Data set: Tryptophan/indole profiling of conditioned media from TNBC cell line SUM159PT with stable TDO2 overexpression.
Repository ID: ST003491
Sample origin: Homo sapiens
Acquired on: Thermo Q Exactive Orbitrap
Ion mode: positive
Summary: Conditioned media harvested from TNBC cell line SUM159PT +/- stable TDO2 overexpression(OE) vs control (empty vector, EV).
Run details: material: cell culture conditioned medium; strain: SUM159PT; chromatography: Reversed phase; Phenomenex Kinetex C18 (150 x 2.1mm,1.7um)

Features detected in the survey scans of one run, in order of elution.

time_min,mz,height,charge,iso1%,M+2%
0.33,182.976,1.2e4,-,-,-
0.33,125.082,1.2e4,-,-,-
0.33,139.098,1.4e4,-,-,-
0.33,98.961,1.2e4,-,-,-
0.34,125.961,1.6e4,-,-,-
0.35,139.050,9.8e4,-,-,-
0.35,112.520,1.9e4,-,-,-
0.35,113.968,1.9e4,-,-,-
0.35,159.102,1.4e4,-,-,-
0.35,215.980,1.1e4,-,-,-
0.35,88.525,1.7e4,-,-,-
0.36,163.075,1.2e4,-,-,-
0.36,142.967,1.1e4,-,-,-
0.39,131.533,5.3e4,-,-,-
0.39,140.011,1.5e4,-,-,-
0.39,141.066,1.3e4,-,-,-
0.39,224.107,1.2e4,-,-,-
0.40,110.522,3.2e5,-,-,-
0.40,94.545,9.5e4,-,-,-
0.40,124.041,3.1e4,-,-,-
0.40,103.032,1.9e4,-,-,-
0.40,201.991,1.5e4,-,-,-
0.40,193.122,1.4e4,-,-,-
0.40,93.021,1.1e4,-,-,-
0.42,113.960,2.0e4,-,-,-
0.42,116.053,1.6e4,-,-,-
0.42,197.117,1.3e4,-,-,-
0.42,227.164,1.2e4,-,-,-
0.43,163.075,1.3e4,-,-,-
0.43,204.025,1.6e4,-,-,-
0.43,155.987,1.4e4,-,-,-
0.43,142.123,1.4e4,-,-,-
0.44,121.040,2.7e4,-,-,-
0.44,130.097,1.6e4,-,-,-
0.44,223.169,1.2e4,-,-,-
0.45,159.102,1.3e4,-,-,-
0.46,90.529,1.6e4,-,-,-
0.46,126.536,1.5e4,-,-,-
0.46,144.961,1.3e4,-,-,-
0.46,117.102,1.2e4,-,-,-
0.47,97.028,1.5e4,-,-,-
0.47,164.920,1.3e4,-,-,-
0.47,129.054,1.1e4,-,-,-
0.47,110.522,2.8e5,-,-,-
0.47,139.050,1.1e5,-,-,-
0.47,125.082,2.0e4,-,-,-
0.47,212.003,1.9e4,-,-,-
0.47,205.086,1.8e4,-,-,-
0.47,107.529,1.7e4,-,-,-
0.47,92.071,1.7e4,-,-,-
0.47,121.101,1.6e4,-,-,-
0.47,149.060,1.6e4,-,-,-
0.47,126.055,1.6e4,-,-,-
0.47,185.984,1.6e4,-,-,-
0.47,148.097,1.5e4,-,-,-
0.47,141.102,1.5e4,-,-,-
0.47,165.091,1.4e4,-,-,-
0.47,174.976,1.4e4,-,-,-
0.47,168.977,1.3e4,-,-,-
0.48,99.092,1.5e4,-,-,-
0.49,75.063,1.6e4,-,-,-
0.49,135.970,1.2e4,-,-,-
0.50,112.520,1.8e4,-,-,-
0.51,132.531,2.2e4,-,-,-
0.51,166.981,1.7e4,-,-,-
0.51,117.934,1.6e4,-,-,-
0.51,128.082,1.3e4,-,-,-
0.51,133.101,1.6e4,-,-,-
0.53,110.522,5.8e5,-,-,-
0.53,198.001,4.3e5,-,-,-
0.53,179.013,6.0e4,-,-,-
0.54,207.985,6.0e5,-,-,-
0.54,202.029,2.1e5,-,-,-
0.54,172.018,2.3e5,-,-,-
0.54,179.990,1.3e5,-,-,-
0.55,109.521,4.3e5,-,-,-
0.55,103.032,4.2e5,-,-,-
0.55,125.002,3.2e5,-,-,-
0.55,116.976,3.0e5,-,-,-
0.55,101.053,2.5e5,-,-,-
0.55,89.008,2.3e5,-,-,-
0.55,106.023,2.1e5,-,-,-
0.55,134.987,2.0e5,-,-,-
0.55,161.050,1.8e5,-,-,-
0.55,195.061,1.8e5,-,-,-
0.55,162.007,1.8e5,-,-,-
0.55,97.534,1.8e5,-,-,-
0.55,111.519,1.7e5,-,-,-
0.55,195.993,1.7e5,-,-,-
0.55,126.536,1.7e5,-,-,-
0.55,115.028,1.5e5,-,-,-
0.55,107.040,1.5e5,-,-,-
0.55,95.542,1.3e5,-,-,-
0.55,96.961,1.3e5,-,-,-
0.55,114.971,1.2e5,-,-,-
0.55,200.995,1.1e5,-,-,-
0.55,117.028,9.5e4,-,-,-
0.55,245.985,9.5e4,-,-,-
0.55,111.537,8.9e4,-,-,-
0.55,156.023,8.5e4,-,-,-
